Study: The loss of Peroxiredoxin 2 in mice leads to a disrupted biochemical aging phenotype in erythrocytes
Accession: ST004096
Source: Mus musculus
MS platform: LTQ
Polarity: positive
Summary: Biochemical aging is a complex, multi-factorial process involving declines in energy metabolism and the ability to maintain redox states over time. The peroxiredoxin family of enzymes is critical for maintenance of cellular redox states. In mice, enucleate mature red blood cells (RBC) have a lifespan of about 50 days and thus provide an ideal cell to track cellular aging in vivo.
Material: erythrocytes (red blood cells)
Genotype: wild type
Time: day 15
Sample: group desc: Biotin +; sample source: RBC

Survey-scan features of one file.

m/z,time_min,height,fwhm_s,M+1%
243.2,5.05,6.6e4,2,-
690.4,5.05,5.2e4,3,44
570.4,5.05,4.2e4,2,42
334.1,5.05,2.6e4,5,-
427.3,5.05,2.5e4,6,-
529.3,5.05,1.2e4,3,-
566.9,5.05,9.5e3,3,-
326.4,5.05,5.3e4,2,-
372.3,5.05,4.5e4,2,-
556.2,5.05,3.6e4,6,-
644.3,5.05,3.2e4,2,66
350.3,5.05,2.4e4,2,-
373.3,5.05,2.3e4,9,-
999.6,5.05,1.9e4,6,-
390.2,5.05,1.8e4,5,-
600.2,5.06,4.9e4,3,57
605.5,5.06,4.7e4,3,-
561.4,5.06,4.2e4,3,-
606.5,5.06,3.1e4,3,-
688.3,5.06,2.8e4,2,49
371.3,5.06,2.6e4,3,-
649.4,5.06,2.4e4,3,-
472.2,5.06,1.8e4,4,-
663.0,5.06,1.6e4,5,-
231.4,5.07,7.1e4,2,-
263.2,5.07,5.2e4,2,-
214.2,5.07,4.3e4,2,-
686.2,5.07,4.0e4,2,33
281.2,5.07,2.9e4,3,-
477.5,5.07,2.0e4,8,-
665.2,5.07,1.8e4,3,-
480.2,5.07,1.3e4,5,-
296.0,5.07,3.1e4,2,-
414.3,5.07,2.5e4,8,-
320.1,5.07,1.7e4,9,-
546.3,5.07,1.5e4,4,-
772.1,5.07,1.3e4,3,-
588.2,5.07,1.1e4,5,-
485.3,5.07,1.0e4,11,-
454.0,5.08,4.9e4,12,-
